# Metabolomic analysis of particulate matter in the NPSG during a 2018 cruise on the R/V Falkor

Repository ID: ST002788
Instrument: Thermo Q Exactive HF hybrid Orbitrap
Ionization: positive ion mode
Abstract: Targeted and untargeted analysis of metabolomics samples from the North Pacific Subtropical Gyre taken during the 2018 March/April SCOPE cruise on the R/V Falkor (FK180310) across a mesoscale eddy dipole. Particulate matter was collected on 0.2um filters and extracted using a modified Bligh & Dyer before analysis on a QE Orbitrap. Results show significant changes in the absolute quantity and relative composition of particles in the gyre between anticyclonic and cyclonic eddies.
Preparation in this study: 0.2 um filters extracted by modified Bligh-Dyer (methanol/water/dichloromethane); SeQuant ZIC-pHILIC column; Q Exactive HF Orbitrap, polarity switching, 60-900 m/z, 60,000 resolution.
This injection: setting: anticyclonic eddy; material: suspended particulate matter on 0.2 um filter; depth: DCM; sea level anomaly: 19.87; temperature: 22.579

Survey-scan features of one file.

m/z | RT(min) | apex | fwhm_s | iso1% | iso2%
195.974 | 19.88 | 2.0e5 | 73 | - | -
221.023 | 19.88 | 1.8e5 | 62 | - | -
179.997 | 19.88 | 7.7e4 | 61 | - | -
237.001 | 19.89 | 5.5e4 | 83 | - | -
223.021 | 19.89 | 5.1e4 | 102 | - | -
95.050 | 19.92 | 6.1e4 | 13 | - | -
222.953 | 19.94 | 8.3e4 | 30 | - | -
98.991 | 19.94 | 7.0e4 | 25 | - | -
239.964 | 19.94 | 6.0e4 | 69 | - | -
220.920 | 19.95 | 1.7e5 | 15 | - | -
289.958 | 19.95 | 6.7e4 | 18 | - | -
194.940 | 19.95 | 4.5e4 | 6 | - | -
261.946 | 19.97 | 1.2e5 | 21 | - | -
221.987 | 19.97 | 9.4e4 | 19 | - | -
220.990 | 19.97 | 8.4e4 | 15 | - | -
78.956 | 19.97 | 6.4e4 | 21 | - | -
196.974 | 19.97 | 5.1e4 | 21 | - | -
178.963 | 20.00 | 1.0e5 | 15 | - | -
332.207 | 20.00 | 4.2e4 | 13 | - | -
245.969 | 20.01 | 9.1e4 | 16 | - | -
285.961 | 20.01 | 8.7e4 | 19 | - | -
223.096 | 20.01 | 3.9e4 | 17 | - | -
288.924 | 20.03 | 1.2e5 | 16 | - | -
150.001 | 20.03 | 9.3e4 | 30 | - | -
219.956 | 20.03 | 5.5e4 | 9 | - | -
153.074 | 20.03 | 3.9e4 | 6 | - | -
163.996 | 20.04 | 1.1e5 | 29 | - | -
283.115 | 20.04 | 9.9e4 | 31 | - | -
180.940 | 20.04 | 6.6e4 | 13 | - | -
164.921 | 20.04 | 5.5e4 | 13 | - | -
196.133 | 20.04 | 4.7e4 | 9 | - | -
185.154 | 20.04 | 4.5e4 | 51 | - | -
260.912 | 20.06 | 2.2e5 | 20 | - | -
218.955 | 20.06 | 1.6e5 | 24 | - | -
326.884 | 20.06 | 1.4e5 | 15 | - | -
80.980 | 20.06 | 1.1e5 | 26 | - | -
179.010 | 20.06 | 9.8e4 | 21 | - | -
300.904 | 20.06 | 9.8e4 | 24 | - | -
245.935 | 20.06 | 9.1e4 | 20 | - | -
121.966 | 20.06 | 7.3e4 | 89 | - | -
132.965 | 20.06 | 4.5e4 | 10 | - | -
392.855 | 20.07 | 1.0e5 | 22 | - | -
123.010 | 20.07 | 9.0e4 | 31 | - | -
60.064 | 20.09 | 1.4e5 | 30 | - | -
148.967 | 20.10 | 1.3e5 | 34 | - | -
246.932 | 20.10 | 1.0e5 | 22 | - | -
351.900 | 20.10 | 8.6e4 | 21 | - | -
418.869 | 20.10 | 8.5e4 | 21 | - | -
152.047 | 20.10 | 6.4e4 | 72 | - | -
188.948 | 20.12 | 1.2e5 | 8 | - | -
310.906 | 20.12 | 1.0e5 | 23 | - | -
177.976 | 20.12 | 1.0e5 | 26 | - | -
522.836 | 20.12 | 7.0e4 | 13 | - | -
369.188 | 20.12 | 6.8e4 | 14 | - | -
95.049 | 20.12 | 6.2e4 | 8 | - | -
366.876 | 20.12 | 5.7e4 | 8 | - | -
241.105 | 20.12 | 5.1e4 | 6 | - | -
82.945 | 20.13 | 5.4e4 | 7 | - | -
350.899 | 20.15 | 2.9e5 | 26 | - | -
135.102 | 20.15 | 1.3e5 | 287 | - | -
140.017 | 20.15 | 1.3e5 | 34 | - | -
458.827 | 20.15 | 1.0e5 | 11 | - | -
386.875 | 20.15 | 7.6e4 | 8 | - | -
341.157 | 20.15 | 7.5e4 | 14 | - | -
128.918 | 20.15 | 5.9e4 | 6 | - | -
124.087 | 20.16 | 2.2e5 | 5 | - | -
482.842 | 20.16 | 1.6e5 | 21 | - | -
271.115 | 20.16 | 1.1e5 | 15 | - | -
227.279 | 20.16 | 9.5e4 | 16 | - | -
165.064 | 20.16 | 7.4e4 | 15 | - | -
211.094 | 20.16 | 7.0e4 | 17 | - | -
94.546 | 20.18 | 2.6e5 | 26 | - | -
129.332 | 20.18 | 1.8e5 | 9 | - | -
165.012 | 20.18 | 1.4e5 | 33 | - | -
376.878 | 20.18 | 1.4e5 | 21 | - | -
187.978 | 20.18 | 1.3e5 | 39 | - | -
352.896 | 20.18 | 8.5e4 | 19 | - | -
285.131 | 20.18 | 7.6e4 | 18 | - | -
129.031 | 20.19 | 1.7e5 | 6 | - | -
174.946 | 20.19 | 1.5e5 | 34 | - | -
120.940 | 20.19 | 1.1e5 | 15 | - | -
480.849 | 20.19 | 1.0e5 | 13 | - | -
588.807 | 20.19 | 9.1e4 | 14 | - | -
190.924 | 20.19 | 7.6e4 | 17 | - | -
403.872 | 20.19 | 6.1e4 | 14 | - | -
206.914 | 20.19 | 5.9e4 | 16 | - | -
102.975 | 20.19 | 5.4e4 | 14 | - | -
542.849 | 20.19 | 5.2e4 | 6 | - | -
381.188 | 20.19 | 4.7e4 | 7 | - | -
483.844 | 20.21 | 8.2e4 | 18 | - | -
334.865 | 20.22 | 2.8e5 | 36 | - | -
242.914 | 20.22 | 2.8e5 | 43 | - | -
124.087 | 20.22 | 2.2e5 | 9 | - | -
294.952 | 20.22 | 2.1e5 | 40 | - | -
128.875 | 20.22 | 1.1e5 | 8 | - | -
128.847 | 20.22 | 1.0e5 | 10 | - | -
189.957 | 20.22 | 7.4e4 | 15 | - | -
107.086 | 20.22 | 6.7e4 | 5 | - | -
484.841 | 20.22 | 5.9e4 | 7 | - | -
228.902 | 20.22 | 4.5e4 | 8 | - | -
227.970 | 20.24 | 2.2e5 | 37 | - | -
80.948 | 20.24 | 1.2e5 | 41 | - | -
438.833 | 20.24 | 6.4e4 | 4 | - | -
225.207 | 20.24 | 6.1e4 | 6 | - | -
266.929 | 20.27 | 2.8e5 | 42 | - | -
519.835 | 20.27 | 1.3e5 | 5 | - | -
186.912 | 20.27 | 9.8e4 | 33 | - | -
593.832 | 20.27 | 8.4e4 | 9 | - | -
129.333 | 20.29 | 2.4e5 | 9 | - | -
332.869 | 20.29 | 1.5e5 | 17 | - | -
84.056 | 20.29 | 7.3e4 | 78 | - | -
101.060 | 20.29 | 6.6e4 | 7 | - | -
90.526 | 20.29 | 6.0e4 | 8 | - | -
235.850 | 20.29 | 5.2e4 | 10 | - | -
311.146 | 20.30 | 1.4e5 | 24 | - | -
60.056 | 20.31 | 1.7e5 | 70 | - | -
396.865 | 20.31 | 1.0e5 | 23 | - | -
608.794 | 20.31 | 8.6e4 | 19 | - | -
163.978 | 20.31 | 7.9e4 | 19 | - | -
231.116 | 20.31 | 6.0e4 | 4 | - | -
418.847 | 20.33 | 1.8e5 | 25 | - | -
548.814 | 20.33 | 1.3e5 | 20 | - | -
129.063 | 20.33 | 1.0e5 | 8 | - | -
327.141 | 20.33 | 8.5e4 | 22 | - | -
269.136 | 20.34 | 1.0e5 | 28 | - | -
341.157 | 20.34 | 8.1e4 | 8 | - | -
74.061 | 20.36 | 1.7e5 | 355 | - | -
85.077 | 20.36 | 7.8e4 | 9 | - | -
128.876 | 20.39 | 1.6e5 | 25 | - | -
610.802 | 20.39 | 1.5e5 | 14 | - | -
854.793 | 20.39 | 8.6e4 | 7 | - | -
352.876 | 20.40 | 2.2e5 | 30 | - | -
455.846 | 20.40 | 1.1e5 | 12 | - | -
95.024 | 20.40 | 1.0e5 | 5 | - | -
294.913 | 20.40 | 9.7e4 | 9 | - | -
209.942 | 20.40 | 9.4e4 | 13 | - | -
761.794 | 20.40 | 7.5e4 | 10 | - | -
865.282 | 20.42 | 1.2e5 | 7 | - | -
95.061 | 20.42 | 9.4e4 | 8 | - | -
129.061 | 20.43 | 1.6e5 | 28 | - | -
229.950 | 20.43 | 1.6e5 | 33 | - | -
294.874 | 20.43 | 1.2e5 | 24 | - | -
604.316 | 20.43 | 1.1e5 | 8 | - | -
129.031 | 20.45 | 2.3e5 | 16 | - | -
73.077 | 20.45 | 9.3e4 | 8 | - | -
751.772 | 20.45 | 9.0e4 | 7 | - | -
666.319 | 20.46 | 1.3e5 | 7 | - | -
532.814 | 20.48 | 2.5e5 | 66 | - | -
188.948 | 20.48 | 1.2e5 | 22 | - | -
116.107 | 20.48 | 1.0e5 | 16 | - | -
128.847 | 20.49 | 1.5e5 | 12 | - | -
398.841 | 20.49 | 1.5e5 | 39 | - | -
348.878 | 20.49 | 1.0e5 | 42 | - | -
130.087 | 20.49 | 9.6e4 | 7 | - | -
116.071 | 20.49 | 8.2e4 | 6 | - | -
454.843 | 20.51 | 1.6e5 | 50 | - | -
152.948 | 20.52 | 9.9e4 | 16 | - | -
630.776 | 20.52 | 9.3e4 | 26 | - | -
273.736 | 20.52 | 8.8e4 | 10 | - | -
886.802 | 20.52 | 7.6e4 | 6 | - | -
360.922 | 20.54 | 1.6e5 | 15 | - | -
622.358 | 20.54 | 1.4e5 | 15 | - | -
100.112 | 20.54 | 1.2e5 | 6 | - | -
582.339 | 20.54 | 1.0e5 | 10 | - | -
124.087 | 20.55 | 2.1e5 | 20 | - | -
526.834 | 20.55 | 2.0e5 | 16 | - | -
267.120 | 20.55 | 1.3e5 | 46 | - | -
761.794 | 20.55 | 1.3e5 | 10 | - | -
593.806 | 20.55 | 9.5e4 | 20 | - | -
571.810 | 20.57 | 2.6e5 | 29 | - | -
426.851 | 20.57 | 1.7e5 | 20 | - | -
770.813 | 20.57 | 1.6e5 | 9 | - | -
149.023 | 20.57 | 1.6e5 | 25 | - | -
226.905 | 20.57 | 1.4e5 | 37 | - | -
591.358 | 20.57 | 1.4e5 | 15 | - | -
235.850 | 20.57 | 9.0e4 | 12 | - | -
129.089 | 20.57 | 8.5e4 | 9 | - | -
313.996 | 20.58 | 1.4e5 | 45 | - | -
666.320 | 20.58 | 1.1e5 | 9 | - | -
335.979 | 20.58 | 8.9e4 | 15 | - | -
142.967 | 20.58 | 8.0e4 | 7 | - | -
537.875 | 20.60 | 1.5e5 | 9 | - | -
815.747 | 20.60 | 1.3e5 | 11 | - | -
505.839 | 20.60 | 1.1e5 | 24 | - | -
148.967 | 20.60 | 9.3e4 | 9 | - | -
130.967 | 20.60 | 9.3e4 | 6 | - | -
86.061 | 20.60 | 7.8e4 | 6 | - | -
211.133 | 20.61 | 9.1e4 | 5 | - | -
664.850 | 20.63 | 1.8e5 | 13 | - | -
334.898 | 20.63 | 1.6e5 | 41 | - | -
711.757 | 20.63 | 1.2e5 | 9 | - | -
87.056 | 20.63 | 7.9e4 | 5 | - | -
142.052 | 20.64 | 1.3e5 | 12 | - | -
329.157 | 20.64 | 1.2e5 | 47 | - | -
837.726 | 20.64 | 1.1e5 | 8 | - | -
276.940 | 20.64 | 7.1e4 | 8 | - | -
93.022 | 20.66 | 1.5e5 | 43 | - | -
615.814 | 20.66 | 1.2e5 | 25 | - | -
294.913 | 20.66 | 1.1e5 | 6 | - | -
560.357 | 20.66 | 9.2e4 | 9 | - | -
